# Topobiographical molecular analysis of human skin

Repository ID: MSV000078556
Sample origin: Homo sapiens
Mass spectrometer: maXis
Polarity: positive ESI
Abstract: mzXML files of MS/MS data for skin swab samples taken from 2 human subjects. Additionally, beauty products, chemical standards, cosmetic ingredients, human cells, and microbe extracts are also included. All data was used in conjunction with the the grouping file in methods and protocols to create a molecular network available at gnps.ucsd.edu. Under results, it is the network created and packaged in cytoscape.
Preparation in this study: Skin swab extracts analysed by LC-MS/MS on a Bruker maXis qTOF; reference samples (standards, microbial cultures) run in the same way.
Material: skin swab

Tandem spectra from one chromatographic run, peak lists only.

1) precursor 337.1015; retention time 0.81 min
m/z        Height
337.102    1000
122.094    134
105.068    131
137.061    111
247.145    75
104.059    69
187.036    69
111.035    67
219.108    67
335.144    67
120.082    64
136.056    59
258.014    59
292.136    59

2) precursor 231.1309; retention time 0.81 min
m/z        Height
126.091    1000
122.093    248
185.134    165
105.069    158
103.053    155
189.125    152
143.113    119
213.122    113
149.042    94
179.072    87
111.038    81
187.142    81
114.089    77
137.029    77

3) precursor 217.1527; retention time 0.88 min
m/z        Height
118.084    1000
217.154    525
182.116    280
100.074    263
202.096    263
196.025    237
155.065    220
184.108    220
160.066    212
187.069    212
105.029    203
141.043    203
172.054    203
185.934    195

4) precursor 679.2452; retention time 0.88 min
m/z        Height
365.134    1000
337.104    727
338.110    248
366.140    201
564.140    69
106.033    60
538.268    60
596.266    57
613.778    57
203.082    55
315.230    55
332.173    55
370.931    55
371.199    55

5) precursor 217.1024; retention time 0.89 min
m/z        Height
217.103    1000
118.085    298
100.074    100
182.118    93
101.057    75
155.066    55
158.974    48
154.934    46
201.036    45
215.139    45
171.109    43
215.031    43
116.064    41
182.079    41

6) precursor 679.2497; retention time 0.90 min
m/z        Height
365.133    1000
337.105    500
366.135    246
338.108    207
367.137    91
198.992    52
348.186    50
384.130    50
110.069    47
222.085    47
300.048    47
509.753    47
520.583    47
546.096    47

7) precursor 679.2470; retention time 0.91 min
m/z        Height
365.134    1000
337.103    426
366.138    214
338.107    84
367.134    64
339.107    35
360.181    35
548.119    33
170.013    31
341.147    31
441.923    31
147.075    29
204.962    29
503.403    29

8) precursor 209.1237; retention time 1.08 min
m/z        Height
209.126    1000
149.058    279
105.033    202
165.126    115
207.059    109
207.136    93
95.049     79
146.045    76
147.115    74
193.080    74
195.115    74
120.085    71
143.992    68
106.038    66

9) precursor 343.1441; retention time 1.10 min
m/z        Height
163.074    1000
105.032    314
164.076    150
157.082    68
106.038    51
182.032    31
238.087    27
140.050    26
209.079    26
238.109    26
176.041    24
179.034    24
213.114    24
227.159    24

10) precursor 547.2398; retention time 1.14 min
m/z        Height
205.095    1000
188.068    650
146.060    342
337.097    269
206.100    235
189.070    143
209.123    134
365.133    134
144.080    118
195.118    87
324.042    78
523.864    73
527.986    73
142.065    67

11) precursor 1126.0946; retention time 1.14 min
m/z        Height
188.070    1000
205.096    804
922.010    562
146.059    318
206.097    296
789.986    190
189.073    129
923.006    119
159.099    84
704.996    84
789.942    84
171.072    80
739.154    80
117.069    68

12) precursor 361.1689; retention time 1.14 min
m/z        Height
163.074    1000
105.032    356
189.121    112
164.077    100
230.074    81
173.053    58
315.162    54
248.083    49
255.129    49
206.091    46
133.110    44
159.084    44
136.999    43
271.113    43

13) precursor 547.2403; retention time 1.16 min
m/z        Height
205.096    1000
188.069    854
146.058    613
118.064    146
206.100    136
189.075    131
337.106    131
144.079    115
338.112    107
163.068    98
170.056    98
147.061    95
207.107    85
365.134    75

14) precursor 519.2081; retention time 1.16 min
m/z        Height
188.069    1000
205.096    972
146.057    604
189.072    167
118.065    161
170.059    149
206.100    147
132.080    133
144.079    133
207.110    105
143.073    101
119.068    89
147.065    87
365.140    78

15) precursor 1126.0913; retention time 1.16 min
m/z        Height
188.070    1000
205.095    692
922.012    521
189.073    199
206.100    128
146.060    114
923.018    103
190.078    80
132.080    55
207.099    52
719.146    52
159.090    51
789.987    48
677.972    44

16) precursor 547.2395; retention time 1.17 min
m/z        Height
205.095    1000
188.070    955
146.059    547
337.100    160
206.097    146
189.072    145
147.065    139
132.080    137
159.089    128
118.063    123
144.080    84
338.113    72
143.073    67
207.107    59

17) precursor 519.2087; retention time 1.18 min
m/z        Height
188.069    1000
205.095    882
146.060    549
144.080    211
206.098    166
118.063    123
189.072    97
170.059    96
143.069    65
130.065    59
132.082    56
337.093    56
145.081    53
159.089    51

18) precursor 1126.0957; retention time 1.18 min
m/z        Height
205.096    1000
188.070    664
922.007    319
206.097    247
189.073    93
146.057    88
923.005    85
207.101    44
118.064    41
159.091    40
789.994    33
721.071    32
569.370    31
160.073    30

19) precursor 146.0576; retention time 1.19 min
m/z        Height
118.064    1000
144.079    781
146.059    551
117.054    156
119.068    119
144.041    87
105.031    82
123.079    74
128.105    71
101.944    69
97.992     66
122.020    61
127.072    61
143.072    61

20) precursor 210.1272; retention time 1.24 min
m/z        Height
149.058    1000
165.053    756
110.043    598
105.033    451
195.062    366
153.130    317
192.053    305
191.041    293
143.090    281
193.045    281
142.133    268
150.060    268
194.051    268
93.002     256

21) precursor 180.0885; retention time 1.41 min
m/z        Height
171.083    1000
180.089    984
143.106    473
178.093    223
140.043    176
159.030    154
163.129    154
97.101     144
168.085    144
125.093    138
159.086    138
165.084    138
96.993     133
169.029    133

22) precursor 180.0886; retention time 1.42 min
m/z        Height
180.088    1000
171.084    870
143.105    641
108.994    184
125.093    180
141.955    135
170.066    122
115.008    114
136.079    106
160.076    106
161.084    106
151.087    102
159.081    102
163.083    102

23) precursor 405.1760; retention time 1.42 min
m/z        Height
245.067    1000
359.174    439
263.078    422
217.074    222
199.066    179
181.053    157
137.026    142
227.057    97
356.137    88
264.086    85
289.139    77
341.162    77
350.058    77
229.114    74

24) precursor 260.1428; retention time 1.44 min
m/z        Height
180.089    1000
125.094    241
143.107    202
199.062    202
260.146    176
171.086    173
243.029    166
162.077    143
181.093    143
144.061    130
181.053    121
242.026    104
90.023     94
217.069    94

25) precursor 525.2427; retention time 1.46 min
m/z        Height
365.134    1000
366.136    181
367.136    130
337.106    116
347.132    112
355.675    91
105.032    69
133.055    51
236.085    47
199.079    43
156.992    42
126.057    40
246.158    40
150.990    38

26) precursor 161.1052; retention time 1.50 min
m/z        Height
144.080    1000
115.053    160
105.032    103
143.073    101
117.060    95
145.083    82
116.058    55
155.063    41
102.046    31
88.861     24
146.089    21
138.043    21
142.024    21

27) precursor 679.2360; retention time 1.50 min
m/z        Height
365.136    1000
337.101    535
366.139    424
338.106    310
367.132    117
285.073    82
457.213    82
334.737    79
580.698    79
218.074    76
398.056    76
163.073    73
675.620    73
130.050    70

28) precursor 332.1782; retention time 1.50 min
m/z        Height
149.058    1000
105.031    207
150.063    188
254.069    62
184.080    58
173.091    56
292.112    54
313.134    54
183.074    52
144.086    50
181.062    50
203.137    50
297.060    50
163.035    48

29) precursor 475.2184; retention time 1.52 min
m/z        Height
144.079    1000
161.106    448
145.082    210
162.108    139
143.073    76
125.110    57
296.173    50
297.128    50
441.050    50
401.116    46
107.041    44
147.051    44
343.144    44
369.046    44

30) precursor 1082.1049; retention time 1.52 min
m/z        Height
144.079    1000
161.104    359
145.083    106
921.991    92
315.146    67
445.072    67
327.918    64
261.149    59
474.150    59
742.985    59
299.102    56
912.337    56
973.774    56
155.060    53
